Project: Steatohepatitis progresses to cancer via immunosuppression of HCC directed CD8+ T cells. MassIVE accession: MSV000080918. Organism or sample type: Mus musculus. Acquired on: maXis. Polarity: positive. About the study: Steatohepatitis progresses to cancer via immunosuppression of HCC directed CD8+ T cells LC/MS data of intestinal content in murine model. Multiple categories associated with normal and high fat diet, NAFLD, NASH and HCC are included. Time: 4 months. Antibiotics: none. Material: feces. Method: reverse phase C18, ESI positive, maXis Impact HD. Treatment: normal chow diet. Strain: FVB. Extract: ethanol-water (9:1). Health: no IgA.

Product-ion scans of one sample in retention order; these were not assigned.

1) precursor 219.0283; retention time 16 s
129.003; 51%
130.005; 8%
143.018; 28%
147.013; 100%
148.017; 14%
149.013; 9%
155.016; 6%
159.014; 38%
160.016; 6%
161.031; 45%
173.030; 28%
177.024; 64%
179.027; 6%
184.051; 6%
190.029; 6%
191.043; 6%
196.998; 6%
201.027; 10%

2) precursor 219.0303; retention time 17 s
101.008; 3%
129.003; 22%
143.020; 6%
147.014; 32%
148.016; 6%
149.015; 2%
155.019; 3%
159.014; 19%
160.016; 2%
161.031; 13%
165.022; 3%
172.021; 2%
173.029; 7%
177.025; 29%
178.026; 4%
191.042; 3%
195.037; 4%
219.034; 100%

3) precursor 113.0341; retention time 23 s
95.026; 5%
96.006; 4%
113.034; 100%

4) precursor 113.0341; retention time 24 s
95.058; 4%
95.998; 4%
104.071; 5%
113.035; 100%

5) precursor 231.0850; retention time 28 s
100.075; 21%
114.068; 27%
115.051; 12%
137.026; 14%
150.051; 15%
156.129; 13%
170.084; 13%
172.056; 13%
182.082; 20%
186.089; 18%
186.117; 13%
188.131; 14%
203.024; 14%
204.070; 15%
212.099; 13%
213.090; 39%
214.073; 33%
231.087; 100%

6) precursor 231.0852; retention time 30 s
104.061; 4%
114.068; 11%
126.058; 6%
129.102; 5%
130.123; 4%
155.035; 5%
159.050; 6%
161.033; 4%
167.075; 5%
172.062; 11%
194.107; 5%
197.079; 4%
201.065; 5%
204.125; 4%
209.039; 4%
213.058; 4%
213.090; 4%
231.085; 100%

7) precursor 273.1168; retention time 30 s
98.061; 18%
114.066; 47%
126.092; 20%
137.046; 22%
154.048; 18%
156.052; 19%
166.947; 23%
186.026; 20%
196.033; 22%
199.044; 27%
200.113; 18%
226.045; 21%
237.121; 20%
251.150; 28%
254.074; 22%
254.103; 32%
264.994; 20%
273.119; 100%

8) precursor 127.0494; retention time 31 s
81.068; 8%
84.960; 36%
85.997; 3%
86.991; 5%
102.971; 7%
105.069; 6%
110.022; 18%
116.977; 6%
127.050; 100%

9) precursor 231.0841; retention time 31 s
86.096; 11%
98.977; 9%
114.066; 9%
130.072; 9%
132.101; 12%
140.074; 9%
152.037; 10%
152.067; 13%
175.104; 11%
184.111; 15%
196.056; 10%
204.086; 11%
209.046; 12%
213.100; 12%
214.051; 11%
214.135; 10%
223.087; 9%
231.084; 100%

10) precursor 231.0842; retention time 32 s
88.073; 10%
98.092; 7%
132.099; 7%
139.038; 17%
140.081; 8%
144.027; 8%
147.090; 12%
147.111; 8%
161.042; 13%
166.045; 12%
179.212; 8%
184.107; 8%
187.051; 9%
189.097; 9%
193.052; 11%
212.089; 8%
214.045; 8%
231.085; 100%

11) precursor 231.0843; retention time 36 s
86.059; 13%
114.065; 24%
128.110; 16%
132.105; 14%
136.119; 16%
137.057; 27%
138.057; 13%
139.094; 14%
140.073; 17%
154.068; 16%
164.071; 13%
167.061; 16%
167.077; 13%
169.067; 14%
185.145; 14%
213.159; 13%
218.051; 15%
231.087; 100%

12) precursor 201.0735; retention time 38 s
86.095; 20%
114.069; 19%
117.032; 14%
124.046; 16%
126.090; 15%
136.951; 15%
141.106; 19%
145.059; 15%
146.012; 15%
154.096; 20%
155.073; 24%
159.017; 13%
172.991; 14%
173.127; 30%
177.957; 29%
182.123; 18%
194.080; 16%
201.077; 100%
